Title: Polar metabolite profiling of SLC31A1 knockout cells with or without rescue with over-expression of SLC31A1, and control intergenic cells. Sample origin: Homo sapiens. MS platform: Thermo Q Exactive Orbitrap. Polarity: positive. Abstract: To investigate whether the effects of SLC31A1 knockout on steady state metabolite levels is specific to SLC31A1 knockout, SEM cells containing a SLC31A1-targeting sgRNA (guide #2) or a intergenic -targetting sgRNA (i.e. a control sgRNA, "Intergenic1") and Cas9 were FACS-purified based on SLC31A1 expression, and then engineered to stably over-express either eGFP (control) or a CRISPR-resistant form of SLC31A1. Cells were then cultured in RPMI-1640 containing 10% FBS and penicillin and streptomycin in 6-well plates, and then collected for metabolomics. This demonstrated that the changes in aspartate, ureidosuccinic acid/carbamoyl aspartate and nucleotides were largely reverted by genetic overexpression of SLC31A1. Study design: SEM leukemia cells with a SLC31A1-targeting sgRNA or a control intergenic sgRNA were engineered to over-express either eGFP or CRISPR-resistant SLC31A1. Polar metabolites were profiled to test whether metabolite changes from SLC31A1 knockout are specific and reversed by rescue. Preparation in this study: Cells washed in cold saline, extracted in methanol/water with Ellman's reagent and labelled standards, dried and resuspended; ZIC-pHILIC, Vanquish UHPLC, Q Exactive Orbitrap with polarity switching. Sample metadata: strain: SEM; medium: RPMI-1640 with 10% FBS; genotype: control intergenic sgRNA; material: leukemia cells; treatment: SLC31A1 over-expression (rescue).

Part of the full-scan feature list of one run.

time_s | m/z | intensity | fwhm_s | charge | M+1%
486 | 98.071 | 1.1e7 | 6 | - | -
486 | 101.071 | 6.0e6 | 6 | - | -
486 | 137.082 | 5.2e6 | 6 | - | -
486 | 125.082 | 4.7e6 | 6 | - | -
486 | 87.092 | 4.4e6 | 6 | - | -
486 | 151.098 | 3.8e6 | 6 | - | -
487 | 74.097 | 8.1e6 | 48 | 1 | 5
492 | 106.086 | 3.0e7 | 10 | - | -
495 | 166.053 | 9.3e6 | 21 | 1 | 6
495 | 98.071 | 8.6e6 | 11 | - | -
497 | 104.071 | 1.5e8 | 16 | 1 | 5
497 | 86.060 | 1.1e7 | 27 | 1 | 5
497 | 172.067 | 8.5e6 | 18 | - | -
497 | 88.076 | 4.6e6 | 48 | - | -
498 | 204.087 | 3.8e6 | 11 | - | -
500 | 171.113 | 3.7e7 | 6 | 1 | 9
500 | 116.071 | 2.0e7 | 13 | 1 | 6
500 | 239.139 | 1.7e7 | 6 | 1 | 13
500 | 124.087 | 1.6e7 | 11 | 1 | 6
500 | 213.099 | 1.6e7 | 6 | - | -
500 | 112.087 | 1.5e7 | 6 | 1 | 6
500 | 234.077 | 1.1e7 | 6 | - | -
500 | 111.092 | 1.0e7 | 6 | - | -
500 | 214.091 | 9.6e6 | 6 | - | -
500 | 85.076 | 6.1e6 | 6 | - | -
500 | 137.082 | 5.7e6 | 13 | 1 | 6
500 | 151.098 | 4.8e6 | 6 | - | -
500 | 630.050 | 4.0e6 | 8 | - | -
502 | 185.056 | 1.5e7 | 19 | 1 | 7
502 | 167.045 | 4.9e6 | 16 | - | -
503 | 187.071 | 7.9e6 | 14 | 1 | 8
503 | 247.058 | 7.4e6 | 14 | 1 | 7
508 | 190.107 | 7.5e6 | 24 | 1 | 8
511 | 143.045 | 1.2e8 | 10 | 1 | 6
511 | 203.066 | 6.3e7 | 19 | 1 | 8
511 | 125.035 | 1.7e7 | 10 | 1 | 6
511 | 166.061 | 1.2e7 | 10 | 1 | 7
511 | 83.060 | 5.8e6 | 67 | - | -
511 | 196.073 | 5.6e6 | 11 | 1 | 7
511 | 215.066 | 4.0e6 | 13 | 1 | 8
513 | 219.098 | 1.6e7 | 11 | 1 | 8
513 | 132.102 | 1.5e7 | 16 | 1 | 6
513 | 204.044 | 4.8e6 | 17 | - | -
513 | 114.091 | 4.5e6 | 25 | 1 | 7
513 | 176.092 | 4.3e6 | 17 | 1 | 7
514 | 228.196 | 7.2e6 | 65 | 1 | 15
524 | 133.069 | 7.5e6 | 5 | - | -
525 | 440.062 | 9.2e6 | 16 | 1 | 20
525 | 86.060 | 7.2e6 | 6 | - | -
527 | 125.076 | 1.7e7 | 8 | - | -
527 | 110.071 | 9.7e6 | 8 | - | -
527 | 711.071 | 9.0e6 | 16 | 1 | 6
527 | 338.050 | 4.0e6 | 16 | - | -
529 | 120.066 | 7.9e7 | 11 | 1 | 4
529 | 713.068 | 1.1e7 | 16 | 1 | 6
529 | 102.055 | 1.1e7 | 11 | 1 | 6
529 | 74.060 | 5.7e6 | 13 | - | -
529 | 709.074 | 5.4e6 | 14 | 1 | 9
529 | 717.062 | 5.2e6 | 16 | 1 | 7
530 | 284.107 | 1.7e7 | 14 | 1 | 14
530 | 361.088 | 1.0e7 | 17 | - | -
530 | 233.077 | 8.1e6 | 8 | - | -
530 | 112.087 | 6.2e6 | 6 | - | -
530 | 184.073 | 5.8e6 | 16 | - | -
530 | 283.110 | 4.5e6 | 14 | 1 | 12
530 | 144.982 | 4.0e6 | 27 | - | -
532 | 132.066 | 6.3e8 | 13 | 1 | 0
532 | 104.107 | 1.2e8 | 6 | 1 | 9
532 | 156.077 | 1.1e8 | 11 | 1 | 6
532 | 165.088 | 9.1e7 | 11 | - | -
532 | 362.084 | 4.3e7 | 17 | 1 | 11
532 | 133.069 | 3.5e7 | 13 | 1 | 2
532 | 86.060 | 2.1e7 | 10 | 1 | 4
532 | 90.055 | 1.6e7 | 6 | - | -
532 | 118.079 | 1.4e7 | 11 | - | -
532 | 114.055 | 1.0e7 | 10 | 1 | 9
532 | 334.090 | 1.0e7 | 25 | 1 | 13
532 | 129.066 | 9.9e6 | 6 | - | -
532 | 355.069 | 8.9e6 | 24 | 1 | 14
532 | 258.099 | 7.8e6 | 13 | - | -
532 | 262.103 | 5.3e6 | 10 | 2 | 23
532 | 164.085 | 4.5e6 | 10 | - | -
532 | 258.092 | 4.3e6 | 14 | - | -
533 | 258.110 | 1.7e9 | 13 | 1 | 8
533 | 132.076 | 2.7e8 | 10 | 1 | 0
533 | 336.088 | 1.6e7 | 17 | 1 | 6
535 | 441.163 | 2.1e7 | 13 | 1 | 22
535 | 258.096 | 1.2e7 | 11 | - | -
535 | 133.080 | 1.1e7 | 13 | 1 | 10
535 | 258.121 | 9.2e6 | 14 | - | -
535 | 280.092 | 6.8e6 | 11 | 1 | 10
535 | 432.144 | 6.2e6 | 6 | 1 | 16
535 | 258.128 | 5.8e6 | 11 | - | -
535 | 259.108 | 5.7e6 | 14 | - | -
538 | 86.060 | 1.1e7 | 10 | - | -
538 | 105.110 | 9.8e6 | 14 | 1 | 5
538 | 94.062 | 5.1e6 | 10 | - | -
540 | 333.086 | 8.2e7 | 25 | - | -
540 | 90.055 | 2.7e7 | 14 | 1 | 3
540 | 129.066 | 1.7e7 | 11 | 1 | 6
